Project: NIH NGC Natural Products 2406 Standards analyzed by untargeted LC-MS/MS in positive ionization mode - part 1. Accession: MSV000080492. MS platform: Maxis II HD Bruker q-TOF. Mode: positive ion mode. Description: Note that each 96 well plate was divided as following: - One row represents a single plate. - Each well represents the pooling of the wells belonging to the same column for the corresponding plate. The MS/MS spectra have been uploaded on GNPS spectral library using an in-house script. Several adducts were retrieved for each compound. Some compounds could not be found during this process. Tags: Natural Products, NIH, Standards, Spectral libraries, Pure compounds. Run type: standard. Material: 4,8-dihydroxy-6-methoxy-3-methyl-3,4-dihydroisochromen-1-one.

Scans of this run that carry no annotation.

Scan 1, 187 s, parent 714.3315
<moz>714.3278 356.1253 516.2012 498.1869 517.2006 696.3184 357.1335 125.0964 125.0586 480.1786 499.1971 424.1505 355.1194 454.2024 697.3191 181.1199 430.1368 356.0278 481.1747 442.1550 324.0992 482.2077</moz>
<h>100 34 29 22 16 11 10 9 9 8 5 3 3 2 2 2 2 2 2 2 2 2</h>

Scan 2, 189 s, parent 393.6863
<moz>223.0925 251.0143 190.0417 391.0177 151.0288 180.1106 232.9973 294.2376 188.0607 231.0927 253.1120 384.7059 180.0532 98.9678 352.1061 97.9912 214.9906 165.0516 189.0889 145.0180 151.1086 153.0090</moz>
<h>100 40 14 14 12 11 10 10 10 10 10 10 9 9 9 9 9 9 8 8 8 7</h>

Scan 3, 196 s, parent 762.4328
<moz>744.4113 336.3243 318.3111 378.3363 396.3466 360.3254 726.3975 745.4178 159.0270 109.1002 135.1177 319.3139 337.3253 95.0861 379.3425 762.4232 414.3613 301.2894 238.2155 173.0446 141.0159 397.3496</moz>
<h>100 93 91 85 57 43 37 32 21 21 18 18 18 17 17 17 16 13 13 12 12 11</h>

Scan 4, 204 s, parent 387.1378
<moz>317.0804 274.0644 387.1346 316.0993 246.0696 289.0834 318.0872 259.0748 273.0697 291.1084 302.0843 287.0702 332.0862 319.0785</moz>
<h>100 24 22 14 12 12 12 9 6 5 3 3 3 3</h>

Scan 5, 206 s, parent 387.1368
<moz>317.0800 274.0606 318.0795 259.0759 316.0958 246.0602 290.0841 302.0641 289.0841 360.1273 202.0769</moz>
<h>100 32 12 10 9 8 5 4 4 3 3</h>

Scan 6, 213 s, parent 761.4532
<moz>363.2161 247.1317 185.1324 229.1239 265.1425 364.2145 186.1338 187.0739 143.0842 173.1315 157.0996 217.1232 161.0587 201.1271 175.0734 189.1286 170.1069 133.0669 211.1135 173.0983 230.1248 99.0780</moz>
<h>100 50 41 25 19 12 11 10 9 8 8 8 8 7 7 7 5 5 5 5 5 4</h>

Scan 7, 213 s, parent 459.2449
<moz>79.0205 363.2162 247.1346 229.1208 185.1314 149.0633 265.1419 119.0846 217.1193 121.0992 145.0964 186.1335 177.0435 231.8067 272.0845 191.0654 209.1256 133.0509 147.0480 253.0619 187.0784 131.0435</moz>
<h>100 32 26 25 21 15 13 13 12 11 9 8 8 8 7 7 7 6 6 6 6 5</h>

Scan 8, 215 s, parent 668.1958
<moz>335.0919 317.0797 289.0865 279.1025 261.0888 307.0966 267.0634 302.0575 264.0793 248.0836 249.0952 318.0907 276.0733 291.1036 336.0940 290.0850 275.0738 274.0550 292.0830 218.0763 262.0891 265.0702</moz>
<h>100 78 20 19 18 18 17 16 14 11 7 7 7 7 7 7 6 6 5 4 4 4</h>

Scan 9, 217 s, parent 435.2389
<moz>223.0928 126.0578 174.0725 235.1196 384.2117 186.0715 236.1338 236.1106 224.0976</moz>
<h>100 7 7 6 6 5 5 4 3</h>

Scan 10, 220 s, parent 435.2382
<moz>435.2355 223.0947 224.1051 79.0143 135.1191 215.0309 297.1642 161.0939 107.0840 229.1207 237.1134</moz>
<h>100 44 4 4 3 3 2 2 2 2 2</h>

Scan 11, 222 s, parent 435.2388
<moz>435.2341 223.0951 96.0432 208.2055 235.1142 224.1039 236.1344 149.0655 201.1151</moz>
<h>100 32 6 6 6 6 6 4 3</h>

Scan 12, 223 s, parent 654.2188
<moz>317.0806 318.0852 279.1016 303.1019 321.1127 636.2009 302.0576 304.1080 334.1057 275.1053</moz>
<h>100 16 16 14 8 6 6 4 4 4</h>

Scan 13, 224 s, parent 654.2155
<moz>317.0807 318.0827 303.0994 279.1010 321.1119 280.1023 302.0598 274.0602 275.1065 304.1082 636.1992 121.0633 334.1085</moz>
<h>100 18 17 17 8 5 5 5 5 4 4 3 3</h>

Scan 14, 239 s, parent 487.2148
<moz>291.0997 487.2160 319.0932 292.1039 259.0751 248.0867 276.0800 320.0976</moz>
<h>100 14 12 11 5 4 4 3</h>

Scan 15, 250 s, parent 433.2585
<moz>433.2575 84.0353 185.0448 98.0621 97.0294 126.0296 96.0436</moz>
<h>100 4 4 4 3 3 3</h>

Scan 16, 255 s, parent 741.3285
<moz>423.2332 741.3256 239.1242 405.2238 424.2389 406.2304 422.2318 423.1702 341.0782 425.2376 207.1032 342.0839 225.1127 557.2020 291.0862</moz>
<h>100 84 33 24 20 7 7 7 7 5 5 5 5 4 3</h>
